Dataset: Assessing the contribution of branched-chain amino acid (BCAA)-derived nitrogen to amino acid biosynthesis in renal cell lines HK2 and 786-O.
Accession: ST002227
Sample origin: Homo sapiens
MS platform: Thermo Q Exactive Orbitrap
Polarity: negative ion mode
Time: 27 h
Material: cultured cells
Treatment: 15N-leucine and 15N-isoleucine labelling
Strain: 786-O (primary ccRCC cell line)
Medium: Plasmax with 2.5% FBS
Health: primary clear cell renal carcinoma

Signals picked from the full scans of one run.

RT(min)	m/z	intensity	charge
10.94	288.046	6.2e5	-
10.94	155.009	3.9e5	-
10.94	115.920	2.9e5	-
10.94	251.164	1.9e5	-
10.94	187.987	1.4e5	-
10.94	99.925	1.3e5	-
10.94	309.031	1.2e5	-
10.94	384.970	1.2e5	-
10.94	310.028	8.0e4	-
10.94	483.076	7.4e4	-
10.94	442.067	6.7e4	-
10.94	307.991	6.2e4	-
10.94	195.001	5.7e4	-
10.94	216.012	4.9e4	-
10.96	103.999	6.3e5	-
10.96	125.900	3.4e5	-
10.96	115.016	1.8e5	-
10.96	196.069	1.7e5	-
10.96	231.955	1.5e5	-
10.96	323.046	1.2e5	-
10.96	156.030	1.1e5	-
10.96	307.125	7.4e4	-
10.96	385.968	6.4e4	-
10.96	213.185	5.9e4	-
10.96	461.095	5.5e4	-
10.96	500.047	5.1e4	-
10.96	464.049	4.6e4	-
10.98	165.019	8.2e5	-
10.98	116.928	6.7e5	-
10.98	305.994	4.8e5	-
10.98	132.024	3.6e5	-
10.98	383.972	3.1e5	-
10.98	160.061	2.6e5	-
10.98	112.040	2.1e5	-
10.98	132.046	1.8e5	-
10.98	114.936	1.6e5	-
10.98	306.991	1.6e5	-
10.98	203.834	1.4e5	-
10.98	132.023	1.3e5	-
10.98	331.012	9.5e4	-
10.98	258.920	8.4e4	-
10.98	474.145	8.2e4	-
10.98	256.235	7.8e4	-
10.98	211.133	6.4e4	-
10.98	324.043	6.2e4	-
10.98	94.977	6.1e4	-
10.98	329.107	5.8e4	-
10.98	132.048	5.0e4	-
10.98	332.009	4.7e4	-
11.01	132.045	1.9e5	-
11.01	272.053	6.8e4	-
11.01	468.127	6.7e4	-
11.01	227.979	5.9e4	-
11.01	148.033	4.9e4	-
11.03	132.013	1.4e5	-
11.03	382.549	1.3e5	-
11.03	190.017	9.0e4	-
11.03	244.170	7.7e4	-
11.03	345.028	7.1e4	-
11.03	213.016	5.2e4	-
11.05	115.003	8.1e5	-
11.05	235.953	6.0e5	-
11.05	217.007	2.3e5	-
11.05	237.083	6.8e4	-
11.07	259.975	1.0e5	-
11.07	146.039	9.8e4	-
11.07	341.108	7.5e4	-
11.07	218.004	6.3e4	-
11.09	80.012	2.3e5	-
11.09	348.053	1.2e5	-
11.09	231.023	1.2e5	-
11.09	236.952	6.8e4	-
11.09	219.183	5.8e4	-
11.11	252.883	2.0e5	-
11.11	96.984	9.7e4	-
11.11	274.880	8.1e4	-
11.11	277.999	5.4e4	-
11.11	371.065	5.3e4	-
11.13	114.056	2.5e5	-
11.13	254.881	2.1e5	-
11.13	80.917	1.8e5	-
11.13	332.858	9.9e4	-
11.13	273.991	7.4e4	-
11.13	172.949	6.1e4	-
11.15	404.103	1.7e5	1
11.15	94.993	1.2e5	-
11.15	118.051	1.0e5	-
11.15	343.090	8.2e4	-
11.15	314.929	7.7e4	-
11.15	78.959	7.3e4	-
11.15	168.049	6.4e4	-
11.15	139.975	5.2e4	-
11.17	104.035	2.0e5	-
11.17	330.861	8.9e4	-
11.20	95.980	4.8e5	-
11.20	144.975	3.9e5	-
11.20	164.035	2.8e5	-
11.20	208.934	2.3e5	-
11.20	132.867	1.3e5	-
11.20	286.911	1.1e5	-
11.20	210.931	9.7e4	-
11.20	134.864	8.0e4	-
11.20	101.981	5.4e4	-
11.20	288.908	5.1e4	-
11.20	199.133	5.1e4	-
11.22	146.965	4.6e5	-
11.22	154.027	3.6e5	-
11.22	294.178	7.6e4	-
11.22	124.007	6.1e4	-
11.22	343.123	4.9e4	-
11.22	183.061	4.6e4	-
11.24	96.977	3.5e5	-
11.24	154.062	3.2e5	-
11.24	142.917	1.2e5	-
11.24	94.993	1.2e5	-
11.24	154.036	1.0e5	-
11.24	152.011	1.0e5	-
11.24	78.959	1.0e5	-
11.24	168.042	7.3e4	-
11.24	94.970	6.2e4	-
11.24	219.140	5.9e4	-
11.24	180.951	5.4e4	-
11.24	391.907	5.4e4	-
11.26	174.961	1.5e5	-
11.26	122.985	1.1e5	-
11.26	240.143	1.0e5	-
11.26	219.186	9.1e4	-
11.26	120.045	7.7e4	-
11.26	180.812	6.2e4	-
11.26	94.990	5.2e4	-
11.26	95.961	4.7e4	-
11.28	129.092	4.4e5	-
11.28	76.970	4.0e5	-
11.28	178.815	1.2e5	-
11.28	155.071	6.9e4	-
11.28	172.965	6.5e4	-
11.28	277.143	5.6e4	-
11.28	228.064	5.4e4	-
11.28	118.951	5.1e4	-
11.30	105.936	7.1e5	-
11.30	138.019	6.5e5	-
11.30	174.954	6.2e5	-
11.30	144.975	4.6e5	-
11.30	334.125	4.0e5	1
11.30	169.098	2.9e5	1
11.30	143.915	1.1e5	-
11.30	311.901	5.1e4	-
11.32	145.014	3.8e5	-
11.32	233.923	2.9e5	1
11.32	155.946	2.2e5	1
11.32	140.919	1.3e5	-
11.32	219.163	8.9e4	-
11.32	229.082	5.0e4	-
11.34	117.019	8.2e5	1
11.34	107.934	3.3e5	-
11.34	400.867	7.4e4	-
11.34	219.142	5.5e4	-
11.36	76.970	3.3e5	-
11.36	334.895	1.3e5	-
11.36	155.107	6.6e4	-
11.36	394.850	6.2e4	-
11.36	222.764	5.7e4	-
11.36	147.022	5.4e4	-
11.38	103.999	4.9e5	-
11.38	171.006	3.7e5	-
11.38	350.859	1.2e5	-
11.38	103.003	1.1e5	-
11.38	194.038	5.8e4	-
11.38	254.046	5.7e4	-
11.41	103.040	2.4e5	-
11.41	253.049	1.6e5	-
11.41	328.878	1.1e5	-
11.41	268.924	5.7e4	-
11.41	108.021	5.0e4	-
11.43	300.048	9.3e4	-
11.43	206.949	8.0e4	-
11.43	145.007	6.6e4	-
11.43	280.103	6.2e4	-
11.43	370.868	5.3e4	-
11.45	193.035	8.1e5	-
11.45	129.092	5.0e5	-
11.45	121.040	2.6e5	-
11.45	113.024	1.2e5	-
11.45	195.050	1.1e5	-
11.45	239.016	5.7e4	-
11.45	239.128	5.4e4	-
11.45	109.052	4.6e4	-
11.47	179.045	2.1e5	-
11.47	78.919	1.9e5	-
11.47	166.996	1.5e5	-
11.47	145.008	1.1e5	-
11.47	176.817	9.2e4	-
11.47	185.081	9.0e4	-
11.47	396.956	6.9e4	-
11.47	145.032	4.9e4	-
11.49	105.936	6.6e5	-
11.49	80.917	2.2e5	-
11.49	344.975	1.1e5	-
11.49	227.936	9.9e4	-
11.49	259.021	7.6e4	-
11.49	301.071	4.9e4	-
11.51	99.008	3.8e5	-
11.51	487.099	2.6e5	-
11.51	258.037	1.2e5	-
11.51	428.025	6.0e4	-
11.51	203.067	5.6e4	-
11.51	130.095	5.4e4	-
11.51	171.041	5.1e4	-
11.53	134.047	6.3e5	-
11.53	221.011	3.0e5	-
11.53	198.954	2.0e5	-
11.53	219.208	5.5e4	-
11.53	144.030	5.2e4	-
11.55	278.980	4.2e5	1
11.55	179.049	3.9e5	-
11.55	201.037	3.3e5	1
11.55	179.064	2.9e5	-
11.55	239.022	2.2e5	-
11.55	225.061	2.1e5	-
11.55	367.104	2.0e5	-
11.55	349.161	1.9e5	-
11.55	141.019	1.7e5	-
11.55	179.032	1.5e5	-
11.55	239.076	1.5e5	-
11.55	263.038	1.4e5	-
11.55	219.048	9.2e4	-
11.55	179.042	8.6e4	-
11.55	262.144	8.5e4	-
11.55	143.034	8.2e4	-
11.55	97.029	5.8e4	-
11.55	284.098	5.6e4	-
11.55	205.052	5.0e4	-
11.55	179.074	5.0e4	-
11.55	344.098	4.7e4	-
11.57	168.990	5.9e5	-
11.57	258.981	5.6e5	1
11.57	429.057	4.1e5	1
11.57	417.187	3.4e5	1
11.57	125.024	2.4e5	-
11.57	235.013	1.9e5	-
11.57	241.030	1.5e5	-
11.57	179.028	1.2e5	-
11.57	159.029	9.4e4	-
11.57	245.027	8.6e4	-
11.57	179.035	7.3e4	-
11.57	223.045	7.3e4	-
11.57	307.001	6.5e4	-
11.57	298.989	6.2e4	-
11.57	75.008	6.2e4	-
11.57	137.035	6.2e4	-
11.57	179.069	6.1e4	-
11.59	179.080	2.0e5	-
11.59	87.008	1.8e5	-
11.59	316.999	1.3e5	-
11.59	159.066	9.2e4	-
11.59	257.033	8.0e4	-
11.59	177.040	7.8e4	-
11.59	222.061	5.2e4	-
11.59	149.045	5.2e4	-
11.59	100.004	4.7e4	-
11.59	361.006	4.7e4	-
11.61	293.175	4.1e5	-
11.61	188.092	1.9e5	-
11.61	283.029	1.4e5	-
11.61	346.055	1.0e5	-
11.61	265.147	9.2e4	-
11.61	644.019	8.5e4	-
11.61	473.238	6.0e4	-
11.61	93.019	5.8e4	-
11.61	201.076	5.2e4	-
11.63	121.029	8.3e5	-
11.63	125.900	3.0e5	-
11.63	650.037	2.7e5	1
11.63	238.127	2.7e5	-
11.63	131.034	7.4e4	-
11.63	628.554	7.4e4	-
11.63	260.128	6.7e4	-
11.63	710.046	6.3e4	-
11.63	494.046	4.7e4	-
11.66	208.934	1.5e5	-
11.66	411.089	1.2e5	-
11.66	210.028	1.1e5	-
11.66	396.114	8.2e4	-
11.66	639.046	7.7e4	2
11.66	215.092	6.2e4	-
11.66	191.055	5.8e4	-
11.66	94.964	5.3e4	-
11.66	122.024	5.1e4	-
11.68	76.970	3.3e5	-
11.68	292.891	1.4e5	-
11.68	672.018	1.2e5	1
11.68	110.024	7.2e4	-
11.68	238.108	6.9e4	-
11.70	129.092	4.0e5	-
11.70	78.919	1.9e5	-
11.70	170.082	1.1e5	-
11.70	273.037	7.7e4	-
11.72	94.993	1.5e5	-
11.72	134.961	9.7e4	-
11.72	140.978	7.5e4	-
11.72	391.907	7.1e4	-
11.72	311.901	6.1e4	-
11.72	315.927	4.7e4	-
11.74	313.930	4.1e5	-
11.74	184.967	1.7e5	-
11.74	132.923	1.1e5	-
11.74	114.934	1.1e5	-
11.74	156.066	7.7e4	-
11.74	330.860	7.0e4	-
11.74	172.950	6.6e4	-
11.74	370.868	5.7e4	-
11.76	254.881	1.8e5	-
11.78	173.957	8.5e5	-
11.78	138.019	6.7e5	-
11.78	613.138	3.7e5	1
11.78	310.901	2.8e5	-
11.78	234.921	1.8e5	-
11.78	350.859	1.4e5	1
11.78	332.858	8.2e4	-
11.78	148.991	5.3e4	-
11.80	129.092	4.4e5	-
11.80	192.911	2.0e5	-
11.80	314.930	7.7e4	-
11.80	118.926	6.9e4	-
11.80	94.983	6.6e4	-
11.80	244.905	5.2e4	-
11.82	156.942	3.7e5	-
11.82	76.970	3.5e5	-
11.82	252.883	2.0e5	-
11.82	78.919	1.9e5	-
11.82	273.882	1.8e5	-
11.82	140.919	1.2e5	-
11.82	206.949	8.7e4	-
11.82	268.923	7.6e4	-
11.82	160.849	4.7e4	-
11.82	312.899	4.6e4	-
11.85	195.905	6.2e5	1
11.85	114.056	2.3e5	-
11.85	117.928	2.2e5	-
11.85	229.011	1.8e5	-
11.85	196.902	1.7e5	-
11.85	188.939	1.5e5	-
11.85	262.906	1.5e5	-
11.85	172.951	5.4e4	-
11.87	146.965	5.8e5	-
11.87	96.977	3.5e5	-
11.87	334.895	1.9e5	-
11.87	328.878	1.6e5	-
11.87	274.880	8.5e4	-
11.87	194.939	5.0e4	-
11.87	180.812	4.7e4	-
11.87	270.888	4.7e4	-
11.89	89.024	3.7e5	-
11.89	162.959	2.9e5	-
11.89	142.917	1.3e5	-
11.89	101.981	6.8e4	-
11.89	454.570	6.7e4	-
11.89	118.918	6.0e4	-
11.89	276.931	4.9e4	-
11.91	228.931	3.7e5	-
11.91	222.914	1.8e5	-
11.91	400.867	1.3e5	-
11.91	312.913	8.9e4	-
11.91	434.842	6.3e4	-
11.93	116.007	3.7e5	-
11.93	294.903	1.4e5	-
11.93	171.102	9.4e4	-
11.93	88.048	7.3e4	-
11.93	256.890	5.3e4	-
11.95	125.899	1.9e5	-
11.95	394.850	1.3e5	-
11.95	194.988	7.1e4	-
11.95	235.991	5.0e4	-
11.97	122.967	1.4e5	-
11.97	154.996	1.3e5	-
11.97	116.959	1.1e5	-
11.97	219.186	9.0e4	-
11.97	222.764	6.6e4	-
11.97	120.972	4.7e4	-
11.99	217.991	3.1e5	-
11.99	236.987	1.6e5	-
11.99	261.108	1.3e5	-
11.99	166.957	1.3e5	-
11.99	346.844	5.5e4	-
12.02	89.024	7.8e5	1
12.02	384.956	3.0e5	-
12.02	80.965	1.5e5	-
12.02	224.915	1.4e5	-
12.02	264.907	9.4e4	-
12.02	462.933	8.8e4	-
12.02	261.149	5.4e4	-
12.04	132.998	4.4e5	-
12.04	331.947	4.3e5	-
12.04	289.017	3.0e5	-
12.04	133.026	2.6e5	-
12.04	215.936	1.9e5	-
12.04	87.008	1.8e5	-
12.04	133.002	1.8e5	-
12.04	133.032	1.6e5	-
12.04	306.978	7.6e4	-
